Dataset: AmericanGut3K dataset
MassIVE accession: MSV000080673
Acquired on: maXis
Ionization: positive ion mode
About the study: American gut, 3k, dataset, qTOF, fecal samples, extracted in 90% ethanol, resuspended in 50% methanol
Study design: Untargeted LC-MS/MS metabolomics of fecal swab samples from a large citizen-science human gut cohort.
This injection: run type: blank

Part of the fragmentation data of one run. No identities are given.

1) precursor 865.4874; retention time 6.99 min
865.4839(100)
807.4545(16)
863.5118(16)
863.5998(14)
805.4805(13)
171.0136(13)
685.4261(13)
643.5913(12)
861.4280(10)
625.4032(10)
862.6053(9)
425.3431(9)
117.0898(9)
391.3051(8)

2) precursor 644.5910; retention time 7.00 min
171.0138(100)
644.5895(39)
155.0186(29)
391.3070(25)
407.2993(17)
153.0030(15)
172.0123(15)
137.0088(10)
641.5634(10)
173.0110(9)
392.3173(6)
408.3002(6)
157.0184(5)
156.0209(5)

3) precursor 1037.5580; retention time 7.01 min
1037.5609(100)
977.5452(23)
857.5043(17)
1035.5751(16)
917.5258(15)
799.4662(14)
1034.4752(14)
919.5364(13)
171.1175(11)
737.4719(11)
859.5158(11)
1033.4823(11)
1033.6097(11)
977.5010(10)

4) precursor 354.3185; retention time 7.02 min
331.3018(100)
354.3191(69)
349.3112(42)
313.2943(28)
95.0154(19)
117.0720(19)
332.3032(16)
93.0371(15)
149.1007(12)
75.0273(11)
113.0248(11)
131.0869(9)
79.0217(9)
350.3152(9)

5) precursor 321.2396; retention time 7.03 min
321.2399(100)
319.2281(19)
95.0844(14)
110.0907(9)
125.0792(9)
131.0837(9)
165.1258(9)
302.2856(8)
225.2187(8)
319.1269(8)
161.1295(7)
120.0807(7)
240.2620(7)
202.1505(7)

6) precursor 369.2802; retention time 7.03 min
367.2654(100)
299.0597(19)
197.0603(14)
136.0439(13)
118.0340(11)
355.0652(11)
283.0326(11)
345.2758(8)
349.3079(8)
329.2917(8)
367.3361(7)
300.0624(7)
349.1578(7)
198.0897(7)

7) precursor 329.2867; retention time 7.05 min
327.2695(100)
95.0155(39)
117.0358(21)
77.0072(16)
285.2996(16)
329.2819(11)
311.2354(9)
259.1960(8)
313.1850(8)
147.0828(8)
311.2943(8)
194.9739(7)
147.1083(7)
327.7575(7)

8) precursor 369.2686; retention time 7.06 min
367.2628(100)
136.0409(22)
335.2956(20)
91.0579(15)
112.9228(11)
222.1604(11)
114.0822(9)
138.0791(9)
355.0691(9)
95.0572(8)
265.2532(8)
167.1392(8)
175.1369(8)
336.2668(8)

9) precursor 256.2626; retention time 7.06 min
256.2607(100)
237.2217(11)
239.1437(11)
97.0620(8)
88.0780(6)
95.0821(6)
115.0809(6)
83.0832(5)
140.1158(5)
116.1052(5)
121.1056(5)
136.0498(5)
123.1182(5)
98.1051(5)

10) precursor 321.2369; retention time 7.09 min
321.2404(100)
319.3136(22)
319.2291(17)
140.1510(9)
211.2202(9)
151.0957(8)
110.0693(6)
122.1007(6)
263.1971(6)
280.2654(6)
105.0700(6)
137.0957(6)
191.1764(6)
248.8876(5)

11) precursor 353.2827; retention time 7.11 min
331.3035(100)
95.0160(44)
349.3130(44)
332.3077(29)
131.0880(26)
117.0734(25)
313.2902(17)
135.0834(13)
77.0056(12)
353.2816(12)
147.0843(11)
113.0249(10)
75.0264(9)
338.3381(9)

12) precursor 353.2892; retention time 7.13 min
331.3028(100)
349.3146(35)
313.2903(34)
131.0895(26)
117.0726(25)
332.3055(23)
95.0168(18)
93.0359(16)
75.0266(16)
113.0282(13)
77.0058(10)
149.0993(9)
147.0840(8)
350.3198(6)

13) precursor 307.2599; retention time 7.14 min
307.2614(100)
305.2463(51)
290.2821(7)
305.3029(6)
213.1333(5)
109.1031(5)
149.0295(5)
251.2426(5)
220.8914(4)
164.0710(4)
239.2033(4)
221.2252(4)
206.9603(4)
181.1849(4)

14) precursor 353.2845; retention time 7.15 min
331.3032(100)
349.3113(31)
313.2918(29)
332.3085(21)
95.0163(18)
117.0733(14)
93.0365(14)
147.0835(11)
131.0888(11)
135.0834(11)
353.2833(9)
350.3120(9)
113.0267(8)
77.0066(8)

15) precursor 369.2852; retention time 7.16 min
369.2815(100)
367.2626(79)
353.2800(7)
165.0830(6)
113.0161(6)
193.9065(5)
179.1461(5)
336.2241(5)
134.1026(5)
135.1168(5)
300.2685(5)
109.1033(5)
367.3176(5)
309.3107(4)

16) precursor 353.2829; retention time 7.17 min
331.3026(100)
349.3118(28)
313.2913(23)
332.3058(20)
95.0157(12)
113.0265(9)
93.0381(8)
147.0841(8)
117.0735(7)
131.0885(7)
314.2981(6)
77.0060(5)
350.3141(4)

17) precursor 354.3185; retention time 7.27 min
331.3027(100)
354.3192(63)
349.3126(38)
95.0159(32)
332.3069(30)
313.2922(24)
131.0881(17)
117.0732(15)
75.0270(12)
147.0837(12)
350.3127(9)
93.0385(9)
77.0060(7)
135.0841(7)

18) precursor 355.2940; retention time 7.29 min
331.3027(100)
117.0728(32)
95.0165(29)
313.2917(28)
332.3062(25)
349.3123(23)
314.2947(20)
93.0364(14)
149.0983(13)
147.0845(11)
131.0878(11)
113.0261(11)
79.0209(11)
135.0849(10)

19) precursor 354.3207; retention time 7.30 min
331.3019(100)
354.3188(67)
349.3126(31)
313.2921(30)
95.0165(27)
332.3063(25)
117.0733(22)
75.0262(18)
131.0895(16)
93.0360(11)
77.0061(10)
79.0212(8)
135.0832(8)
147.0833(7)

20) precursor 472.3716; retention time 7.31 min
171.0129(100)
407.3067(44)
239.1139(36)
457.3232(29)
155.0209(23)
469.3159(23)
456.3387(21)
212.9508(20)
201.1346(19)
153.0051(18)
235.1745(18)
292.1679(17)
379.3226(17)
472.3785(17)

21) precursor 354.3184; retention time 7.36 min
331.3022(100)
354.3197(66)
349.3124(28)
313.2928(26)
332.3066(25)
95.0160(21)
117.0737(16)
147.0835(9)
93.0363(8)
113.0264(8)
77.0063(8)
149.0980(7)
131.0875(7)
350.3145(7)

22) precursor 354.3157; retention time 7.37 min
331.3025(100)
354.3180(73)
313.2918(37)
349.3150(36)
332.3057(23)
93.0369(17)
117.0737(17)
95.0158(15)
131.0879(12)
77.0061(11)
314.2968(11)
113.0277(9)
350.3194(8)
147.0845(8)

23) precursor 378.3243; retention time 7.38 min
145.0441(100)
361.3129(62)
376.3945(35)
151.0959(35)
129.0453(33)
367.7757(29)
94.0314(27)
179.1014(27)
81.0707(24)
179.1499(24)
235.0958(24)
367.2675(24)
113.0590(22)
137.1335(21)

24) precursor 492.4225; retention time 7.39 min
171.0146(100)
475.3947(86)
283.2638(68)
155.0181(44)
476.4031(40)
153.0026(37)
223.1152(28)
239.1134(25)
172.0113(23)
173.0152(22)
489.3389(21)
477.4017(20)
441.3239(19)
473.3925(19)

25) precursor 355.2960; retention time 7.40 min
331.3028(100)
349.3103(46)
313.2930(37)
95.0161(32)
117.0727(27)
332.3078(26)
79.0209(20)
131.0885(20)
77.0051(18)
113.0257(17)
149.1008(13)
75.0267(11)
333.2995(11)
93.0366(10)

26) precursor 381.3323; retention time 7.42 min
381.3307(100)
129.0485(8)
145.0428(7)
365.3092(5)
379.3304(5)
361.3019(4)
296.3402(4)
95.0168(3)
131.0409(3)
87.0396(3)
91.0615(3)
151.1173(3)
98.1032(3)
93.0609(3)

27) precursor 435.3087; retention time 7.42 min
433.3008(100)
435.3081(50)
217.0033(44)
198.9931(44)
98.9850(40)
229.0013(36)
247.0128(30)
197.0157(25)
232.9940(24)
376.2927(17)
116.9945(15)
420.3463(15)
131.0885(15)
213.0021(15)

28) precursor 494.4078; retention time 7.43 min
171.0149(100)
475.3963(90)
476.4045(43)
283.2645(37)
155.0190(34)
284.2671(27)
459.3378(24)
491.3290(19)
492.4222(17)
154.0067(15)
239.1097(15)
476.2941(13)
241.1587(13)
155.1509(11)

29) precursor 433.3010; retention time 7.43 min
433.2967(100)
213.0073(46)
247.0129(37)
229.0014(32)
98.9851(27)
182.9956(22)
281.1038(19)
431.2670(19)
431.3265(17)
197.0119(15)
141.0938(15)
137.0575(14)
214.9853(13)
248.0127(12)

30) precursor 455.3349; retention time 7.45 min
455.3348(100)
171.0171(18)
453.2825(15)
453.3448(12)
155.0207(9)
143.0156(7)
391.3114(7)
275.2737(6)
453.1673(6)
239.1165(6)
441.3306(6)
173.1153(6)
452.3766(6)
93.0693(5)

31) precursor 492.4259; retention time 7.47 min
475.3983(100)
171.0156(98)
283.2644(39)
155.0169(36)
476.4015(24)
490.3599(24)
239.1151(23)
459.3344(20)
284.2645(18)
441.3207(16)
173.0094(14)
241.1125(14)
121.0134(14)
478.3954(14)

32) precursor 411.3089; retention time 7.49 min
411.3070(100)
121.1000(9)
167.0514(7)
377.3503(7)
391.3569(7)
409.2666(7)
330.0473(6)
99.0448(6)
149.0233(6)
409.3178(6)
169.0425(5)
323.3616(5)
110.1082(5)
227.0439(5)

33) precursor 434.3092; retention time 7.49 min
197.0116(100)
98.9846(75)
283.2645(41)
213.0036(34)
248.0144(33)
233.0000(33)
247.0093(32)
214.9842(31)
198.9917(25)
216.9961(22)
415.3535(22)
229.0008(20)
301.0682(20)
215.0082(18)

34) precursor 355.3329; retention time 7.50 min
331.3027(100)
332.3064(30)
313.2910(27)
349.3131(26)
95.0169(21)
117.0730(16)
131.0889(10)
353.2861(10)
93.0362(10)
113.0260(9)
77.0057(9)
333.3032(8)
314.3000(8)
350.3145(8)

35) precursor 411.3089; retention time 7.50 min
411.3129(100)
171.0143(11)
379.3592(10)
323.2381(10)
409.2992(9)
176.1547(9)
97.1007(8)
237.1443(8)
158.9820(7)
409.3474(7)
409.2609(6)
239.2372(6)
314.8503(6)
394.3647(6)

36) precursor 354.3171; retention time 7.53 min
331.3027(100)
354.3181(68)
349.3142(40)
313.2930(26)
332.3047(25)
131.0891(20)
95.0167(18)
314.2950(10)
350.3128(8)
117.0731(7)
107.0523(6)
149.0972(6)
77.0054(6)
147.0834(6)

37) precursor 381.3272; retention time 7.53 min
381.3303(100)
363.3185(13)
129.0499(5)
145.0430(5)
109.1030(4)
379.3203(4)
151.1108(3)
365.2980(3)
362.3137(3)
121.0532(3)
266.1978(3)
258.8348(2)
347.3049(2)
243.1640(2)

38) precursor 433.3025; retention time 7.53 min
433.3000(100)
247.0144(48)
197.0110(43)
229.0052(42)
431.3229(38)
232.9954(33)
98.9821(32)
214.9900(28)
283.2630(26)
431.2653(25)
231.0080(24)
430.3641(23)
217.0008(21)
281.1046(21)

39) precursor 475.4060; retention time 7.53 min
171.0146(100)
473.3586(31)
155.0193(24)
152.9993(23)
172.0133(20)
98.9841(16)
457.3297(16)
156.0259(15)
359.6703(15)
221.1044(14)
239.1129(14)
147.1120(14)
183.1818(14)
235.2058(13)

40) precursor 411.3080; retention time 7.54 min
411.3094(100)
409.3312(11)
409.3638(10)
85.1049(10)
245.2234(10)
83.0494(7)
391.3535(7)
115.0354(7)
394.3721(6)
114.0915(6)
244.2123(6)
151.1527(6)
149.0899(6)
142.0853(5)

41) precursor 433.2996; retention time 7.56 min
433.2977(100)
98.9849(31)
197.0106(29)
213.0059(27)
198.9907(23)
216.9995(23)
232.9942(22)
231.0053(16)
171.0157(15)
247.0087(15)
249.0071(15)
431.2854(14)
267.1714(13)
311.2921(12)

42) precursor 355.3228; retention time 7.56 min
331.3033(100)
349.3129(30)
313.2941(23)
332.3044(21)
117.0736(19)
95.0162(13)
77.0057(10)
79.0214(9)
113.0254(9)
314.2992(8)
93.0359(7)
131.0873(7)
350.3148(7)
147.0823(7)

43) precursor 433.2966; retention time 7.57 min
433.2987(100)
247.0111(40)
98.9842(38)
197.0116(32)
229.0021(27)
232.9939(23)
431.3066(17)
213.0063(17)
214.9829(14)
171.0170(13)
431.3559(13)
214.0077(13)
231.0154(13)
198.9921(12)

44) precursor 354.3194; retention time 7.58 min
331.3023(100)
354.3203(72)
349.3142(41)
313.2917(38)
332.3051(30)
117.0728(28)
95.0169(20)
131.0882(19)
93.0357(14)
77.0053(13)
147.0836(12)
350.3157(12)
75.0260(11)
79.0212(9)

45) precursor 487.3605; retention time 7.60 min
171.0140(100)
239.1125(100)
485.3909(52)
487.3636(32)
155.0192(31)
407.2979(24)
153.0017(18)
408.3092(16)
469.3615(13)
409.2994(13)
156.0222(12)
240.1134(12)
325.2529(10)
484.3856(10)

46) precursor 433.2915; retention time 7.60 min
247.0109(100)
98.9841(63)
232.9994(56)
213.0051(55)
197.0146(52)
229.0022(42)
431.3051(40)
214.9890(38)
217.0020(30)
155.0171(29)
171.0234(29)
214.0082(22)
407.2968(21)
417.3693(21)

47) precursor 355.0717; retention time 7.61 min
331.3029(100)
332.3055(29)
349.3123(26)
117.0741(25)
313.2911(23)
353.2840(17)
350.3171(15)
95.0158(13)
131.0867(13)
314.2988(10)
75.0271(8)
77.0040(8)
149.0976(8)
103.0586(7)

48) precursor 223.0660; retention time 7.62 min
191.0002(100)
85.0651(82)
91.0534(79)
109.0997(79)
156.0131(79)
209.0081(76)
156.9735(74)
171.9707(74)
147.1199(59)
201.9808(59)
177.1603(53)
139.0727(47)

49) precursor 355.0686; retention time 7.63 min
331.3029(100)
313.2920(39)
332.3080(35)
95.0156(22)
349.3135(20)
117.0733(19)
77.0059(17)
131.0877(17)
353.2904(15)
93.0372(13)
147.0825(12)
75.0283(12)
355.0713(11)
149.1008(11)

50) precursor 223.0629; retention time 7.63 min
223.0647(100)
200.9711(48)
153.9758(24)
207.0372(23)
178.1239(21)
207.1580(21)
141.9312(20)
155.9700(17)
205.1836(14)

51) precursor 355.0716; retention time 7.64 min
331.3031(100)
313.2930(32)
95.0156(31)
332.3074(26)
349.3129(23)
117.0743(23)
147.0836(15)
77.0068(13)
131.0901(12)
314.2935(12)
93.0359(12)
333.3082(10)
353.2880(10)
350.3172(9)

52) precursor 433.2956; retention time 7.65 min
433.2981(100)
247.0122(43)
213.0058(43)
197.0116(41)
229.0030(33)
214.9834(21)
98.9848(18)
248.0111(17)
231.0172(17)
217.0002(15)
431.3082(14)
215.0202(10)
430.3752(10)
233.0033(9)

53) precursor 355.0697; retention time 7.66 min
331.3027(100)
332.3019(25)
349.3114(25)
313.2919(23)
117.0737(18)
95.0163(16)
77.0053(13)
350.3181(11)
131.0894(11)
353.2889(10)
147.0830(10)
93.0372(7)
113.0273(7)
135.0859(7)

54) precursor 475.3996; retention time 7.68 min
171.0125(100)
475.4029(82)
473.3662(34)
473.2898(29)
457.3259(28)
172.0122(27)
433.3008(26)
407.2978(21)
239.0998(20)
155.0188(19)
251.2002(16)
223.1192(16)
153.0044(15)
137.1362(14)

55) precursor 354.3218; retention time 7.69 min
331.3032(100)
354.3191(55)
313.2906(34)
349.3137(30)
332.3046(28)
95.0167(25)
75.0264(13)
117.0708(11)
135.0863(11)
111.1192(9)
350.3138(8)
131.0871(8)
149.1006(8)
314.3005(8)

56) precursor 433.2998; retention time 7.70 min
433.2967(100)
213.0056(59)
197.0109(39)
229.0022(39)
232.9962(37)
247.0115(36)
98.9872(29)
281.1093(25)
231.0163(24)
431.3510(22)
214.9914(21)
217.0006(20)
267.0909(18)
214.0099(15)

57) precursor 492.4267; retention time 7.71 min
171.0140(100)
475.3974(60)
476.4050(30)
155.0183(26)
459.3314(16)
172.0127(15)
490.3819(15)
477.3906(11)
123.1147(10)
239.1137(10)
223.1203(10)
137.0069(10)
241.1091(9)
473.4193(8)

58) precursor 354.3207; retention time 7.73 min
331.3036(100)
354.3194(72)
349.3129(45)
313.2905(38)
332.3081(37)
95.0161(19)
350.3133(15)
131.0879(12)
77.0060(11)
93.0380(11)
117.0732(11)
147.0840(10)
314.2941(9)
79.0220(9)

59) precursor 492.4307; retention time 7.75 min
171.0140(100)
475.3994(71)
476.4081(47)
155.0191(37)
239.1116(17)
489.3957(14)
477.4039(13)
392.3119(12)
474.4721(10)
223.1150(8)
156.0227(8)
490.4093(7)
172.0137(7)
474.3922(7)

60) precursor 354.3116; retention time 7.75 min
331.3039(100)
313.2911(38)
117.0739(28)
332.3044(27)
349.3118(24)
75.0270(19)
93.0376(18)
95.0166(17)
131.0908(15)
77.0063(15)
97.1026(12)
350.3163(12)
79.0226(11)
147.0841(10)

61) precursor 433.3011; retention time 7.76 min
433.3004(100)
197.0128(41)
229.0019(33)
247.0123(28)
213.0050(23)
98.9855(19)
232.9955(14)
194.9973(14)
198.9917(12)
119.0859(11)
431.3109(9)
169.0341(9)
281.1089(9)
431.3646(9)

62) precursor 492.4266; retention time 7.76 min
171.0143(100)
475.3989(74)
476.4007(40)
172.0154(24)
223.1197(19)
239.1132(19)
153.0023(16)
459.3257(16)
477.4032(13)
459.3559(9)
155.0195(9)
189.0283(8)
177.1129(8)
173.0116(8)

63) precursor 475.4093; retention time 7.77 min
171.0142(100)
155.0200(40)
311.2904(34)
239.1120(30)
473.3622(26)
433.3002(20)
95.0849(19)
223.1180(19)
240.1170(18)
457.3189(18)
389.2885(17)
173.0114(17)
281.1121(15)
459.3740(14)

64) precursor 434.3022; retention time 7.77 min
434.3058(100)
98.9838(86)
213.0085(72)
232.9952(71)
229.0001(57)
231.0155(43)
197.0120(37)
247.0082(36)
214.9874(33)
248.0130(29)
198.9914(28)
216.9993(28)
267.0900(24)
215.9891(23)

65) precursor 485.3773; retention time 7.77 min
485.3805(100)
171.0137(84)
483.3624(64)
239.1116(51)
155.0181(35)
469.3541(24)
407.2940(17)
172.0144(9)
467.3409(9)
137.0118(9)
139.1497(9)
173.0143(8)
367.1458(8)
171.1384(8)

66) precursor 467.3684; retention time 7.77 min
467.3697(100)
465.3902(33)
139.0391(21)
155.0218(20)
171.0137(20)
465.3279(18)
447.4136(17)
251.1991(17)
448.3993(17)
239.1532(16)
109.1039(16)
429.3757(15)
433.3774(14)
195.0951(13)

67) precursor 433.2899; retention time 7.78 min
213.0085(100)
247.0094(84)
197.0124(79)
232.9967(76)
229.0012(73)
231.0143(59)
214.9835(42)
431.3547(33)
431.3125(32)
217.0001(26)
281.1043(25)
267.0871(24)
194.9954(24)
248.0061(22)

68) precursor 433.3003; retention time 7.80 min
433.2973(100)
229.0000(37)
247.0134(37)
213.0055(30)
198.9911(21)
231.0178(17)
217.0020(14)
232.9944(14)
214.0089(13)
199.9941(13)
198.0107(13)
197.0106(12)
214.9855(12)
98.9852(12)

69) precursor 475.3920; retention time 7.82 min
171.0159(100)
155.0193(49)
473.3718(33)
433.2979(25)
311.2921(25)
433.2795(21)
407.3067(21)
98.9853(20)
156.0217(20)
173.0158(18)
247.0199(16)
347.3292(15)
239.1068(14)
83.0838(14)

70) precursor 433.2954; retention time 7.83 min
433.3003(100)
247.0132(34)
197.0121(26)
229.0014(24)
213.0046(23)
231.0166(16)
232.9971(13)
198.9955(13)
214.9937(12)
171.0143(11)
267.0905(10)
431.3433(10)
217.0016(9)
116.9948(8)

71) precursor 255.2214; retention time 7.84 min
81.0729(100)
169.1241(100)
79.0572(95)
109.0983(95)
83.0851(86)
97.0993(84)
129.0921(70)
89.0631(68)
163.1466(59)
195.1336(59)
238.2319(59)
83.0502(57)
86.9991(57)
249.9703(54)

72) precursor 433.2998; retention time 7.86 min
433.2984(100)
197.0099(37)
247.0112(35)
213.0058(34)
232.9958(26)
198.9913(26)
229.0008(24)
217.0013(18)
98.9837(17)
281.1033(16)
231.0177(15)
233.9966(13)
164.9885(11)
283.0862(10)

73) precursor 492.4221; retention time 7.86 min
475.4005(100)
171.0126(85)
476.3983(50)
155.0173(28)
137.0071(22)
223.1150(19)
391.2960(19)
239.1124(18)
392.3052(16)
173.0111(15)
459.3325(12)
81.0700(12)
233.1861(11)
441.3128(10)

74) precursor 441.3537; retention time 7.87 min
441.3535(100)
439.3314(11)
423.3464(10)
171.0144(9)
439.5086(9)
182.9657(9)
99.0841(8)
223.1730(7)
163.1503(7)
425.3081(7)
81.0740(7)
405.3683(6)
275.2673(6)
95.9037(6)

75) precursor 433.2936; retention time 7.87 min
197.0114(100)
247.0141(90)
232.9983(75)
229.0018(71)
213.0091(55)
198.9919(53)
231.0149(37)
431.3739(36)
217.0005(35)
171.0115(34)
311.2989(32)
215.0235(27)
182.9964(27)
214.9893(23)

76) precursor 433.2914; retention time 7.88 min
213.0058(100)
229.0009(68)
247.0154(58)
214.9867(56)
232.9964(54)
217.0016(45)
231.0145(37)
198.9899(36)
281.1035(31)
197.0069(30)
194.9954(29)
431.3094(26)
98.9844(25)
214.0090(25)

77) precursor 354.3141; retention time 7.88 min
331.3027(100)
354.3161(62)
349.3127(37)
332.3076(33)
313.2913(30)
135.0828(23)
95.0161(22)
117.0726(21)
147.0818(17)
93.0364(16)
113.0265(13)
350.3134(11)
79.0200(10)
77.0043(9)

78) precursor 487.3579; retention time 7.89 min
171.0140(100)
239.1133(81)
485.3858(27)
155.0203(23)
485.3579(23)
240.1137(22)
484.3360(21)
407.2971(20)
469.3542(17)
484.3759(17)
325.2531(12)
471.3564(11)
172.0161(11)
241.1081(9)

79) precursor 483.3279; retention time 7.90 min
483.3314(100)
171.0152(44)
239.1097(32)
155.0207(16)
481.3445(13)
254.2627(11)
125.0241(11)
137.1298(11)
406.6689(11)
123.1180(9)
240.2477(9)
394.1892(9)
447.3249(9)
130.0768(8)

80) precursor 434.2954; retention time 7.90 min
247.0112(100)
213.0058(82)
434.2979(82)
197.0149(56)
214.9869(50)
217.0014(49)
232.9977(41)
98.9836(33)
229.0006(30)
198.9910(26)
199.0092(25)
215.0254(22)
121.1032(21)
281.1040(21)

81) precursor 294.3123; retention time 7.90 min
294.3149(100)
81.0673(10)
255.2466(8)
97.0631(6)
79.0563(5)
93.0379(5)
99.1209(5)
97.1031(5)
141.1684(5)
89.0615(4)
111.1189(4)
135.1121(4)
174.1317(4)
117.0899(4)

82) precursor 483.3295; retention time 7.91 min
483.3322(100)
171.0149(37)
481.3535(12)
239.1148(11)
155.0196(6)
265.2521(5)
275.1512(5)
137.0102(5)
463.4262(5)
480.5540(5)
183.1846(4)
324.2554(4)
119.0820(4)
481.4194(4)

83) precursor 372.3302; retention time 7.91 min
268.9742(100)
355.3179(77)
285.0078(76)
303.0233(74)
94.0335(57)
350.3220(46)
93.0336(44)
287.0076(44)
303.7005(44)
205.1260(43)
82.0731(41)
333.3083(41)
91.0553(40)
115.0369(40)

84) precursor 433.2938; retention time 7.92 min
433.2999(100)
229.0016(33)
197.0112(32)
247.0133(26)
213.0059(21)
217.0006(17)
198.9897(16)
232.9954(16)
231.0170(15)
267.0874(9)
98.9839(8)
431.3484(8)
199.9891(8)
229.9957(7)

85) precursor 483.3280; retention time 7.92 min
483.3340(100)
171.0150(24)
239.1185(15)
407.2972(11)
481.3693(8)
155.0193(6)
467.3559(6)
133.1025(6)
135.1187(6)
153.0034(5)
189.0323(5)
323.2549(5)
125.1310(5)
301.2501(4)

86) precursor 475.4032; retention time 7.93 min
171.0150(100)
475.4024(50)
283.2598(40)
473.3527(22)
137.0095(21)
155.0193(21)
239.1128(20)
81.0722(15)
311.2876(13)
312.2990(13)
407.3026(13)
152.9980(11)
178.9624(11)
172.0112(10)

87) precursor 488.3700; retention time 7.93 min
171.0133(100)
239.1141(75)
155.0176(24)
407.3019(22)
469.3479(17)
240.1181(12)
485.3751(12)
475.4009(10)
172.0157(10)
241.1108(10)
81.0705(10)
486.3481(9)
408.3043(9)
153.0047(8)

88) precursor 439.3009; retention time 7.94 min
439.3051(100)
421.3827(21)
99.0803(16)
254.2832(13)
437.3627(13)
423.3672(12)
142.0626(12)
211.2119(12)
421.3443(11)
437.3340(11)
139.0323(10)
119.0861(10)
83.0866(9)
123.1175(9)

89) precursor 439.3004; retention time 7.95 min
439.3069(100)
406.3832(20)
83.0833(13)
420.3554(13)
437.3819(12)
87.0467(12)
437.3192(12)
421.3889(10)
437.1961(10)
153.0587(10)
124.8488(10)
337.3439(9)
321.3179(9)
151.1549(9)

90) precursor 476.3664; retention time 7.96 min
171.0148(100)
155.0204(41)
311.2932(39)
473.3778(31)
283.2642(23)
172.0123(18)
333.2912(17)
473.4181(17)
419.3157(16)
419.2398(13)
407.3087(11)
278.2847(11)
309.2327(11)
461.3590(11)

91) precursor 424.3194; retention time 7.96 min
407.3039(100)
171.0113(66)
155.0192(43)
405.3714(27)
151.0792(19)
408.2980(19)
149.1280(19)
406.3269(19)
153.0070(18)
167.0540(18)
155.1466(16)
377.3293(16)
409.3025(16)
408.3880(15)
